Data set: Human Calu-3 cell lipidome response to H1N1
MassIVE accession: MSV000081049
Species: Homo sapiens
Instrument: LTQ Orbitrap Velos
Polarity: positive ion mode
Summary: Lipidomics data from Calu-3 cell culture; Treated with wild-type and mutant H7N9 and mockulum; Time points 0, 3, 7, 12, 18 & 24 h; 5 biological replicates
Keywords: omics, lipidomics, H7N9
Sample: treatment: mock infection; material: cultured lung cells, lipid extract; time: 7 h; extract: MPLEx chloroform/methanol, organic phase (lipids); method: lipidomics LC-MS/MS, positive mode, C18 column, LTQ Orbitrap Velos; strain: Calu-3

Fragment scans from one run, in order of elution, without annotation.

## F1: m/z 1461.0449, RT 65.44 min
534.6646 214
575.7911 574
600.7431 224
601.4985 299
608.4333 233
770.7250 261
839.5546 243
859.3872 734
860.6232 315
861.9409 315
862.6902 250
868.6404 281
870.5546 293
871.5813 499
872.4645 999
885.6398 730
897.4315 208
899.5580 330
911.6976 377
1267.0436 278
1329.1881 222
1384.1713 243
1400.3376 318
1402.1001 384
1404.8153 292
1443.2094 230
1444.9880 236
1452.4279 296

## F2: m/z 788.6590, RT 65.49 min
183.9575 999
185.9938 35
252.2166 41
291.2596 42
503.4462 35
505.2976 190
559.7744 46
645.4553 42
648.2209 36
682.7960 60
729.6835 77
770.7838 99
771.4594 49

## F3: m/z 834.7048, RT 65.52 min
184.0713 211
355.1920 58
361.3072 40
414.4885 56
459.3666 60
464.4441 80
474.3999 318
496.4920 38
520.4845 99
546.4982 43
550.5500 58
596.6016 53
635.2404 96
651.4799 164
671.6151 44
691.8009 162
692.7329 75
693.8016 585
710.7848 331
711.7125 41
747.5449 311
775.4899 708
776.7488 62
791.6461 999
792.6687 68
802.5022 55
816.7227 297
817.6920 158

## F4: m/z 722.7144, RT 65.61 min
184.0731 999
185.0767 249
186.0775 110

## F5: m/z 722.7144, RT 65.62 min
165.9825 38
184.0254 999
184.9833 333
186.0586 162
335.2070 32
359.3708 34
441.4362 32
571.2806 35
606.3006 40
662.2239 128
664.4318 36
679.6440 76
704.8999 189
705.5258 445

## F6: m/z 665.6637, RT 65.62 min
102.8597 32
106.8834 34
154.0482 35
172.9762 31
174.8448 32
184.0733 211
190.8733 33
300.2832 32
310.8594 31
311.2951 100
412.7996 33
495.2645 87
496.2697 482
497.2713 659
551.3282 42
552.3317 385
553.3333 999
608.3952 83
609.3954 468
648.5477 113

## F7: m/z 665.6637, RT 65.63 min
311.2715 41
552.2917 38
553.3944 71
608.3661 183
609.4815 999
630.6009 85
647.6428 163
648.4634 140
665.6557 447

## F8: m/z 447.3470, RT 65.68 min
99.1302 75
141.0229 500
149.1053 40
289.0607 999
307.2006 288
429.2454 69
430.3852 41
431.1144 49

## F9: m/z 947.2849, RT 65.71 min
464.4274 155
467.5204 224
492.4809 735
495.8864 154
520.5164 164
564.5112 194
574.7028 183
603.5864 215
626.6748 337
642.1974 226
643.6041 168
676.3276 173
692.4806 324
777.4797 164
779.8357 150
808.7625 153
815.6796 139
820.9534 163
827.9021 177
846.1288 204
883.7236 360
886.5812 657
887.6819 349
912.5933 242
917.2572 185
928.8352 999
929.6454 392
937.9220 414

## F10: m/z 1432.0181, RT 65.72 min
576.4832 128
578.5521 230
610.4692 176
757.6373 125
803.6187 118
816.6807 231
823.8795 170
849.4956 152
854.4606 86
857.7041 88
883.8373 181
907.8740 167
912.6364 86
917.6200 216
918.5684 146
1064.4565 233
1203.0739 121
1239.8540 316
1243.2423 154
1315.2811 237
1344.3046 136
1345.0723 237
1371.0854 120
1381.7961 119
1396.6052 272
1397.3303 86
1408.8956 89
1414.2029 999

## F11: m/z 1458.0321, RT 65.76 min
602.7095 874
603.6324 836
605.9299 499
826.8268 494
849.7130 439
851.6205 641
879.5486 615
882.5802 430
885.5715 486
907.6790 826
1020.8130 434
1128.0769 629
1134.9470 556
1147.3477 725
1201.7489 605
1204.0042 432
1239.6511 723
1276.4934 468
1314.2423 710
1367.2756 506
1378.3394 867
1383.7549 458
1397.3156 999
1405.0182 701
1416.1683 707
1422.8376 719
1439.0922 494
1440.2338 845

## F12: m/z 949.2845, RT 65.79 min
264.2715 825
304.9599 375
389.3002 153
464.3109 335
490.5478 224
492.5090 630
502.5770 568
503.6747 174
520.5160 625
531.7360 132
546.5952 306
547.4008 164
619.6418 145
645.7538 207
666.4001 193
695.7206 236
706.8490 142
805.5718 199
864.7764 296
866.7515 124
888.6776 698
889.7012 999
890.8164 234
906.0431 130
907.1970 253
919.4691 220
930.7350 501
931.8496 563

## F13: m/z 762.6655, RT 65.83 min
95.0856 35
127.1117 31
184.0731 999
185.0768 70
463.3777 123
465.3936 148
491.4093 38
573.4875 35
601.5188 98

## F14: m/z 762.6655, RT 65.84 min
181.1631 44
184.0318 999
186.0314 185
273.1117 131
340.0103 86
341.0728 91
343.1636 73
352.0560 55
354.0154 171
361.1782 158
368.1733 238
381.2249 156
382.0717 392
551.4816 285
552.5337 122
593.6534 163
617.8538 65
639.7450 177
646.8592 120
664.5959 111
702.8212 160
703.9570 395
707.6533 145
719.5548 162
729.2993 232
744.8480 362
748.0306 301
754.4956 198

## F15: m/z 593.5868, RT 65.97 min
113.1041 136
123.0742 54
127.0549 204
141.1070 243
155.1074 343
165.1789 79
169.1979 300
183.2077 287
197.1490 220
221.2825 49
225.2851 296
239.2494 246
257.2603 99
263.2876 202
267.3130 73
281.2650 855
295.3104 63
297.3408 381
309.2930 525
310.2594 112
319.3372 504
325.3245 98
327.3899 89
337.3139 999
574.6778 70
575.6385 177
576.6357 45
584.9482 66

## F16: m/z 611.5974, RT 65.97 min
222.0797 233
283.3532 191
302.1277 428
348.9550 132
355.1606 880
356.1124 999
368.1007 130
417.2908 113
435.4605 152
509.3332 820
522.5837 440
528.4008 386
576.5038 829
583.2750 215
593.5386 703
600.3804 627

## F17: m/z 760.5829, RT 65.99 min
183.9812 999

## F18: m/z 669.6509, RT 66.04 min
201.1899 59
283.2109 210
284.3135 154
285.3325 116
297.2680 86
311.2632 231
329.3030 64
444.5229 60
460.3003 70
502.8841 58
511.3621 72
525.5627 66
543.4830 100
551.6718 69
555.3677 64
558.2505 59
567.9739 67
572.6040 63
597.4551 88
605.4119 61
608.7004 61
609.5790 136
610.6354 67
611.4606 173
612.2538 130
634.7243 111
651.6631 999
652.5815 231

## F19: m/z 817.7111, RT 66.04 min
184.0281 737
184.9685 239
281.1050 85
369.2639 57
462.2329 128
463.3121 999
472.4376 104
478.8560 61
491.3882 199
500.4022 63
505.2906 55
519.3549 297
537.5272 60
577.4784 167
619.3000 91
632.6041 100
671.7494 284
678.4097 133
693.6683 853
747.6108 119
757.9529 55
758.8707 68
763.8635 173
781.7148 147
789.7865 71
797.8218 131
800.3700 181
801.6604 294

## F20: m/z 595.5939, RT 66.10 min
113.1411 97
141.1431 182
142.1009 94
156.1285 113
165.1551 99
169.1909 262
170.1809 108
183.1574 222
184.1539 180
197.1587 227
225.1280 191
239.2587 255
240.2228 106
258.2787 82
264.2456 125
282.3092 587
297.2779 135
298.3165 192
299.1697 180
310.2718 98
319.3564 385
320.3287 479
338.3058 999
339.3615 144
401.0672 318
502.2445 99
537.5248 81
577.2643 262

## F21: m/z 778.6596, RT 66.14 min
183.9984 999
185.0095 219
186.0815 87
502.3548 34
654.6744 269
655.6897 42
680.5007 53
720.6924 40
760.6934 56
778.6604 270

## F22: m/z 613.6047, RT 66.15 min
283.2466 172
311.1974 91
323.1937 59
333.2320 81
355.0783 166
356.1617 194
357.1993 288
358.1007 487
359.1056 68
384.3202 88
389.1695 63
399.4474 58
421.0115 59
423.4912 99
461.6628 120
509.1809 55
519.4166 55
553.5257 162
554.2978 59
555.4016 126
557.3415 156
568.5916 72
569.5880 100
577.6623 57
583.8721 131
585.6125 78
595.6267 999
596.5478 396

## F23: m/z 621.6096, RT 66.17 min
155.1878 162
156.1363 160
169.1751 288
170.1250 194
197.2267 160
219.1684 179
265.2999 215
271.2201 217
282.3191 606
283.2081 494
320.3569 245
321.3965 181
322.3584 165
324.3212 240
335.1592 188
337.3367 294
357.0063 251
363.4238 263
364.3882 878
365.4033 568
375.4125 168
380.4032 225
392.4567 182
393.3542 534
509.2235 370
565.3230 991
603.5902 794
604.4485 999

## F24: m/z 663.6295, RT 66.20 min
313.3584 58
339.3683 80
407.4258 38
551.2906 118
607.3627 999
645.6245 444

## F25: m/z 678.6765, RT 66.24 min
184.0605 70
618.4576 45
660.7455 999
661.5399 540
662.5212 97

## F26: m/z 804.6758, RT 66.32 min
183.9771 999
184.9658 318
185.9765 32
326.2206 35
540.4907 36
621.9412 44
626.2315 36
664.8440 31
745.6357 80
774.7545 42
786.8175 99
804.6663 361

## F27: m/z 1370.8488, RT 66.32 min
520.7064 430
534.6047 468
620.8146 522
815.6799 344
825.5494 526
826.6267 596
944.3085 493
1021.9640 385
1031.9850 392
1061.4451 518
1084.4025 367
1089.7220 400
1115.7435 421
1148.9958 705
1158.8357 793
1221.0701 447
1229.9971 781
1269.8274 603
1276.3942 341
1294.4043 381
1311.5972 500
1314.1261 999
1320.4226 580
1328.5880 574
1330.6686 501
1339.8125 518
1353.6007 708
1354.3224 441

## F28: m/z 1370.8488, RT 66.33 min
514.1707 223
620.8971 251
633.6956 239
646.6179 180
690.3707 181
726.4990 187
741.9122 229
802.7485 457
825.6023 203
830.1849 182
855.0288 209
919.8633 335
982.2385 212
1068.2695 188
1079.9945 379
1097.9791 181
1125.0537 276
1158.6514 622
1206.0259 194
1220.9717 328
1241.3118 184
1266.2635 178
1284.0260 184
1310.0425 227
1312.7993 286
1342.0793 205
1352.1686 218
1353.2896 999

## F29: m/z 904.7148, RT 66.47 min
184.0133 999
592.5670 35
721.7823 84
763.8599 76
844.7714 131
845.6770 348
846.7770 31
861.8168 38
886.4849 78
887.5977 34

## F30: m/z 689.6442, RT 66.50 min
265.2067 111
321.2709 31
337.2712 130
339.2841 33
351.3521 41
597.6432 164
615.6607 171
653.6584 39
671.7023 999
672.3467 53
